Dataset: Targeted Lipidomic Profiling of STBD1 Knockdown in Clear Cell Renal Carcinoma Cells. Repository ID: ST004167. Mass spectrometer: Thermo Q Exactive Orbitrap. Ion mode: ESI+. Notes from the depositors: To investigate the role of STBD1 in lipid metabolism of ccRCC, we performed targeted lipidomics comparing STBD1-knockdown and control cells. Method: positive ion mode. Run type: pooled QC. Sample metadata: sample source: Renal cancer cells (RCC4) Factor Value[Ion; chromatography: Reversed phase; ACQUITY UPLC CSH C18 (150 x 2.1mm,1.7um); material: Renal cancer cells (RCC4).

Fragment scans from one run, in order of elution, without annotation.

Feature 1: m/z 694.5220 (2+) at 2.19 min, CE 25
{78.4617, 2600}|{97.4804, 8125}|{97.4860, 2837}
{115.0757, 4268}|{117.0914, 10000}|{127.1035, 2529}
{147.3376, 2471}|{157.1229, 3293}|{175.1330, 9497}
{184.0732, 4631}|{233.1744, 6382}|{407.3001, 3604}
{1174.4171, 3059}

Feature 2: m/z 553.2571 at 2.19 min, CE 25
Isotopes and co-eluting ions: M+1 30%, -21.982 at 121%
{90.8689, 305}|{326.1144, 330}|{384.0206, 393}
{419.1834, 547}|{431.7675, 351}|{553.2539, 10000}

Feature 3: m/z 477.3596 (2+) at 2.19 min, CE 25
{89.0606, 10000}|{97.4800, 4175}|{102.1286, 6289}
{119.1682, 2876}|{133.0862, 5298}|{204.2052, 2905}
{338.6585, 3198}|{357.0226, 2747}|{422.8196, 2908}
{702.2668, 2979}|{881.6884, 3542}

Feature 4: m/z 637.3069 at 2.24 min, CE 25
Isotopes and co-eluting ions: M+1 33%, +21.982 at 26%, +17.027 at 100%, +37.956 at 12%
{147.1164, 359}|{184.0739, 533}|{337.0245, 1185}
{393.0876, 1359}|{469.1179, 970}|{525.1807, 4041}
{581.2434, 10000}|{637.3062, 2800}

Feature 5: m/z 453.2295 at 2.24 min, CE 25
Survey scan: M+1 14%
{97.4826, 447}|{102.1283, 10000}|{316.8700, 760}

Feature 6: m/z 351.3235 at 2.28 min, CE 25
{90.9773, 329}|{102.1283, 395}|{308.2878, 301}
{351.3232, 10000}

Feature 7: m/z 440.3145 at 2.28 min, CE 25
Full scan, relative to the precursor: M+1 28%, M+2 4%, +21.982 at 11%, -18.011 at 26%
{75.0448, 8257}|{102.1283, 10000}|{133.9093, 6851}
{134.9446, 6201}|{137.8882, 5776}|{344.8242, 5986}
{405.2996, 6294}

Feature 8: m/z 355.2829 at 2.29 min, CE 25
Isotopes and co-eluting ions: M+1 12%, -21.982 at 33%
{83.0860, 605}|{86.9656, 511}|{285.0098, 679}
{337.3286, 1759}|{355.2820, 10000}

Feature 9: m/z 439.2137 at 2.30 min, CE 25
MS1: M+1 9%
{88.1128, 4385}|{102.1282, 10000}|{230.1413, 696}
{285.2982, 809}

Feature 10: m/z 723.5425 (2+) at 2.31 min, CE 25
{76.9919, 1855}|{79.0731, 1832}|{87.0444, 2172}
{97.4812, 3008}|{99.0808, 2350}|{108.0861, 3337}
{115.0757, 3643}|{117.0913, 10000}|{157.1414, 1787}
{175.1331, 5083}|{177.3770, 1702}|{225.7483, 1763}
{233.1747, 2544}|{579.1987, 5815}|{579.2908, 4036}

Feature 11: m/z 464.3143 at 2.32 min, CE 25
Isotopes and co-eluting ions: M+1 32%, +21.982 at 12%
{114.1514, 2380}|{171.1378, 2876}|{244.8935, 1951}
{292.3004, 10000}|{310.3109, 5537}|{371.2917, 1962}
{390.2762, 2207}|{446.3012, 2412}|{464.3113, 5566}

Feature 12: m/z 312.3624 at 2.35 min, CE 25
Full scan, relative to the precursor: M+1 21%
{78.0885, 95}|{78.0922, 60}|{111.9237, 52}
{312.3624, 10000}

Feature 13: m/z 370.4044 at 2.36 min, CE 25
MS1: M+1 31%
{94.0946, 138}|{190.9014, 147}|{255.7969, 143}
{273.2925, 175}|{278.3214, 140}|{292.2073, 166}
{301.1193, 160}|{370.4046, 10000}

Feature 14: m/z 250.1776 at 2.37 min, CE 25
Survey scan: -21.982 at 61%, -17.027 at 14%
{164.9301, 1323}|{241.9884, 1204}|{250.1779, 10000}

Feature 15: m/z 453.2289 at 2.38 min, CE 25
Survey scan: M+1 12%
{83.2233, 367}|{97.4819, 825}|{102.1283, 10000}
{184.0749, 385}

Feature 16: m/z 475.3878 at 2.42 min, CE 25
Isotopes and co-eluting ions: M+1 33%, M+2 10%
{77.7249, 720}|{78.7956, 770}|{97.4798, 903}
{97.4849, 792}|{128.1133, 751}|{194.1155, 10000}
{219.6136, 762}|{363.1715, 1210}

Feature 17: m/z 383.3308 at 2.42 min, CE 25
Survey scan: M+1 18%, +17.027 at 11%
{97.4826, 1174}|{113.5564, 643}|{114.3767, 674}
{119.0856, 715}|{383.3304, 10000}

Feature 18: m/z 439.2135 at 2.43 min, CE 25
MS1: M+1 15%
{86.4163, 1081}|{88.1127, 3562}|{97.4822, 4666}
{101.7337, 1042}|{102.1282, 10000}|{118.0087, 1019}
{136.4375, 1089}|{143.6375, 1035}|{177.3946, 975}

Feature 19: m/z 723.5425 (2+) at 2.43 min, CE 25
{87.0447, 2549}|{97.4809, 4075}|{101.0964, 1953}
{108.0864, 2268}|{115.0758, 4683}|{117.0914, 10000}
{140.4338, 1350}|{144.7481, 1378}|{157.1226, 2629}
{175.1330, 8032}|{233.1747, 5098}|{269.6805, 1478}
{291.2164, 1956}|{374.2015, 1638}|{407.3008, 2019}
{504.8206, 1610}|{632.0863, 1885}|{710.7078, 1693}

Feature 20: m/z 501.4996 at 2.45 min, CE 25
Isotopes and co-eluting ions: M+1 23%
{144.8181, 5029}|{200.2031, 5874}|{228.2322, 9028}
{256.2643, 10000}|{376.1337, 5327}|{453.5274, 4407}

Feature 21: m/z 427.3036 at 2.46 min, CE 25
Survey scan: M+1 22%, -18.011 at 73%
{81.7226, 282}|{95.6339, 289}|{97.4807, 723}
{144.3423, 278}|{203.7157, 340}|{324.3266, 1013}
{374.7497, 316}|{427.3034, 10000}

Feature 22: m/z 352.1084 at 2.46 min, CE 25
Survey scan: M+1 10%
{75.9571, 411}|{85.1077, 327}|{102.1283, 10000}
{173.0210, 498}|{288.0224, 367}

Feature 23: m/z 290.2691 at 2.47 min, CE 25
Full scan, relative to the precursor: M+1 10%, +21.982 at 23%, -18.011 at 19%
{151.1971, 498}|{242.2471, 1881}|{290.2686, 10000}

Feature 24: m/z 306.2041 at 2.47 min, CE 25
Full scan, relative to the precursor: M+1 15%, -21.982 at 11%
{90.9775, 2856}|{130.8764, 2305}|{164.9300, 2876}
{209.1493, 2477}|{260.1984, 5425}|{266.8929, 4067}
{288.8599, 2455}|{306.2055, 10000}

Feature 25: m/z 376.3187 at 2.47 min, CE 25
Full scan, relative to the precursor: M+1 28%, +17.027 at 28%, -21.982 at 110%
{79.9112, 693}|{85.0022, 562}|{196.2398, 661}
{376.3177, 10000}

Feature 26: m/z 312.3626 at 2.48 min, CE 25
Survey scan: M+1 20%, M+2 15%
{79.9768, 103}|{100.9354, 93}|{192.1062, 86}
{312.3624, 10000}

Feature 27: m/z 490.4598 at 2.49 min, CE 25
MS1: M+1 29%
{125.8671, 188}|{130.8311, 194}|{140.1438, 682}
{210.7721, 212}|{258.9301, 209}|{351.3229, 3477}
{377.3403, 994}|{455.2083, 245}|{490.4593, 10000}

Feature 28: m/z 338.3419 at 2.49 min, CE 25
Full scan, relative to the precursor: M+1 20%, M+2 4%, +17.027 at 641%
{76.0121, 500}|{81.0708, 828}|{83.0863, 1357}
{88.1127, 5391}|{95.0859, 914}|{97.1018, 1516}
{109.1018, 853}|{111.1176, 677}|{114.0916, 587}
{128.1072, 854}|{135.1176, 556}|{156.1089, 518}
{303.3066, 1005}|{321.3161, 748}|{328.7722, 492}
{338.3413, 10000}

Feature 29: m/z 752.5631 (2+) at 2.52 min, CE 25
{87.0447, 3779}|{89.0064, 1456}|{97.4823, 2421}
{99.0811, 1498}|{115.0760, 4717}|{117.0911, 10000}
{137.1072, 1963}|{144.0655, 1237}|{155.2548, 1370}
{157.1231, 1748}|{157.7941, 1417}|{161.6236, 1165}
{166.1286, 1406}|{175.1334, 6709}|{185.0063, 1290}
{199.1708, 1443}|{233.1752, 3665}|{289.1579, 1400}
{930.6543, 1499}

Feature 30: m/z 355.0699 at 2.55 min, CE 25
{86.0607, 10000}|{91.0579, 2678}|{114.0737, 308}
{285.0097, 3757}|{303.0207, 397}|{338.3413, 2617}
{355.0705, 3215}

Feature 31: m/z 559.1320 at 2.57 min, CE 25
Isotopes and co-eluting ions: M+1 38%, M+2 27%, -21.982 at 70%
{103.9948, 258}|{164.1256, 226}|{495.8614, 253}
{559.1320, 10000}

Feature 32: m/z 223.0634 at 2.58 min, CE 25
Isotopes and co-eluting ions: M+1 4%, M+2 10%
{93.0705, 5225}|{164.9308, 8521}|{205.1592, 6865}
{223.0632, 10000}

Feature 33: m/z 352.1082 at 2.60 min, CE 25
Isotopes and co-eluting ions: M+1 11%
{79.0898, 919}|{102.1283, 10000}|{256.8667, 1085}

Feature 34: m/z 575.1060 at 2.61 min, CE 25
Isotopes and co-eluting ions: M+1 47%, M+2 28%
{105.9160, 7544}|{170.0656, 9224}|{207.8229, 9014}
{312.1822, 9023}|{486.3876, 10000}

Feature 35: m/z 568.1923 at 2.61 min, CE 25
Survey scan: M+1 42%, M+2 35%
{87.5034, 10000}|{122.7689, 9448}|{150.3284, 8418}
{179.8656, 9429}|{272.5978, 9844}

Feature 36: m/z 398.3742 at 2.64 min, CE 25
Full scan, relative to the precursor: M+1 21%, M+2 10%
{97.4823, 10000}|{142.5531, 2756}|{227.7013, 2607}
{246.1824, 2688}

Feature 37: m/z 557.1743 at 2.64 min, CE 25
{117.9708, 1219}|{130.0877, 1141}|{171.0087, 1103}
{172.9212, 1105}|{256.2636, 8732}|{284.2949, 10000}
{533.1296, 1184}

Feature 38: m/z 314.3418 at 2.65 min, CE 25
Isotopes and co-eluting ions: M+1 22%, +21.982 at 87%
{78.0004, 137}|{93.0475, 144}|{159.1445, 123}
{296.3293, 175}|{297.3351, 648}|{314.3409, 10000}

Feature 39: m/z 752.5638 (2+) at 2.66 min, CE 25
{87.0447, 4133}|{96.2636, 1122}|{97.4803, 2585}
{99.0810, 2207}|{108.0861, 3860}|{115.0756, 5049}
{117.0913, 10000}|{137.1072, 1976}|{157.1223, 4272}
{175.1336, 7593}|{233.1752, 6201}|{291.2164, 1874}
{318.8923, 1353}|{422.8672, 1373}|{713.7931, 1356}
{1318.4003, 1462}

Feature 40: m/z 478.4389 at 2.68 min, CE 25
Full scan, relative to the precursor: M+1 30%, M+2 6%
{82.0685, 221}|{89.0801, 233}|{102.9175, 223}
{461.4252, 234}|{469.9382, 234}|{478.4386, 10000}

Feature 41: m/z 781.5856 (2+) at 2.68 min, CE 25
{87.0447, 3760}|{97.4841, 2074}|{99.0810, 1720}
{108.0862, 1576}|{115.0756, 2401}|{117.0913, 10000}
{157.1225, 2445}|{175.1332, 5229}|{233.1748, 3298}
{933.1091, 1576}|{1120.6381, 1794}|{1508.9282, 1713}

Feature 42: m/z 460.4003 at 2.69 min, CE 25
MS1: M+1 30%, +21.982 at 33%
{114.0918, 1068}|{119.0858, 3083}|{176.1282, 3350}
{194.1387, 1366}|{275.2347, 989}|{311.2949, 2373}
{354.3346, 1086}|{460.3994, 10000}

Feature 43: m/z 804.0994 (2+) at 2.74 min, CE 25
{75.0649, 2378}|{76.9618, 2357}|{87.0449, 3816}
{97.4797, 6943}|{97.4862, 4031}|{116.7769, 2117}
{117.0914, 10000}|{154.3495, 2422}|{175.1332, 5303}
{182.9875, 2336}|{230.3973, 2749}|{233.1751, 3083}
{242.6660, 2345}|{360.8825, 2932}|{361.4888, 2815}
{372.3115, 2576}|{530.9862, 2722}|{1065.2533, 2759}
{1461.0439, 3306}|{1556.6934, 3044}

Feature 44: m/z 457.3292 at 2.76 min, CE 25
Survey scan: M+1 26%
{77.0995, 111}|{202.0928, 126}|{212.2375, 506}
{239.8196, 125}|{245.0166, 130}|{457.3291, 10000}

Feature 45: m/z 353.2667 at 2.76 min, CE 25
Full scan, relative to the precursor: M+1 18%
{87.2222, 1171}|{92.1889, 1484}|{97.4822, 1884}
{146.3199, 1310}|{178.3647, 1322}|{181.3519, 1195}
{205.5015, 1418}|{261.3801, 1154}|{277.8620, 1454}
{353.2671, 10000}

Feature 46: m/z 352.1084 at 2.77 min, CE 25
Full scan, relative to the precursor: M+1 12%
{77.3575, 2137}|{82.6326, 2072}|{91.2395, 2296}
{97.4828, 3618}|{102.1282, 10000}|{114.4939, 1757}

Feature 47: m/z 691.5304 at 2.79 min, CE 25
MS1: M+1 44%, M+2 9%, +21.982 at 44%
{172.8702, 71}|{172.8868, 126}|{184.0732, 85}
{379.2626, 273}|{435.2921, 66}|{453.2989, 228}
{691.5301, 10000}

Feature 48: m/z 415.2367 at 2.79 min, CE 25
{119.0859, 10000}|{295.1936, 494}|{313.2053, 2448}
{331.2155, 933}|{336.2213, 433}|{369.2304, 364}
{415.2367, 339}

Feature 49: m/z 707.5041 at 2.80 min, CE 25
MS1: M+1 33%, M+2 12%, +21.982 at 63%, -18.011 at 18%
{264.9290, 2188}|{296.2510, 2174}|{309.3460, 1868}
{316.7636, 2097}|{452.1982, 2417}|{707.5049, 10000}

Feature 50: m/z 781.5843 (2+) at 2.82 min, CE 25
{87.0446, 3950}|{90.3329, 856}|{95.9545, 878}
{97.4788, 1564}|{97.4851, 1910}|{99.0809, 2913}
{101.0968, 1217}|{108.0860, 4604}|{115.0758, 5469}
{117.0913, 10000}|{137.1066, 1301}|{157.1225, 3279}
{159.1383, 1017}|{166.1279, 1006}|{175.1331, 8130}
{233.1752, 4751}|{262.1953, 1078}|{291.2167, 2485}
{303.9726, 848}|{367.2661, 1254}|{397.1322, 891}
{713.5105, 1558}

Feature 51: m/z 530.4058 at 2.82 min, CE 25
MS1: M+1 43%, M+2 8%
{104.1076, 1154}|{184.0730, 1283}|{185.0771, 312}
{228.2324, 6216}|{432.6744, 278}|{530.4062, 10000}

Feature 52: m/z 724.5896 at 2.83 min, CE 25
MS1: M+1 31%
{184.0735, 357}|{238.0836, 327}|{324.3717, 316}
{724.5906, 10000}

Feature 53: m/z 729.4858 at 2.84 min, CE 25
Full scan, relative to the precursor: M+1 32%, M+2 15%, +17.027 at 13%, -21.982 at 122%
{81.0538, 624}|{184.0728, 444}|{272.0662, 331}
{308.3429, 406}|{379.3260, 351}|{443.2738, 362}
{729.4852, 10000}

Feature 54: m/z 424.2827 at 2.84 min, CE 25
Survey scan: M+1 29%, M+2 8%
{86.0451, 6714}|{96.9928, 10000}|{144.8124, 6172}
{326.9308, 6538}

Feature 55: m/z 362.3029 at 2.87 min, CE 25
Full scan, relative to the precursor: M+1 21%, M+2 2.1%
{181.1531, 96}|{362.3029, 10000}

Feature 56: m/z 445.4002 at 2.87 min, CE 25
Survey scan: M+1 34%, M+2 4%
{97.4819, 10000}|{104.6695, 6865}|{106.3988, 6548}
{109.0539, 7632}|{221.4429, 6621}

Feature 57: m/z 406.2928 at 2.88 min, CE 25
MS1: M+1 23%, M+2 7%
{248.1620, 4402}|{266.1726, 10000}|{360.3232, 1761}
{406.2877, 4585}

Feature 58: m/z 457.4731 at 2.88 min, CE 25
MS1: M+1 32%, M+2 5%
{80.9905, 308}|{149.9337, 330}|{212.2373, 2515}
{228.2323, 10000}|{256.2635, 9453}|{342.6824, 373}
{427.6506, 381}|{457.4731, 3413}

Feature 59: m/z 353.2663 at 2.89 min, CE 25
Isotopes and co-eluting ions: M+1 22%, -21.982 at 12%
{88.0742, 1322}|{184.9627, 1580}|{330.9206, 2861}
{353.2677, 10000}

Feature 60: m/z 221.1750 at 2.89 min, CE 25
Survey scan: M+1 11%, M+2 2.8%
{81.0192, 6367}|{90.9773, 10000}|{94.0270, 6636}
{95.0862, 721}|{105.0177, 600}|{108.0425, 1290}
{136.0733, 1187}|{142.8737, 558}|{150.0890, 1039}
{177.0948, 584}|{178.1199, 807}|{203.1794, 910}
{221.1719, 824}
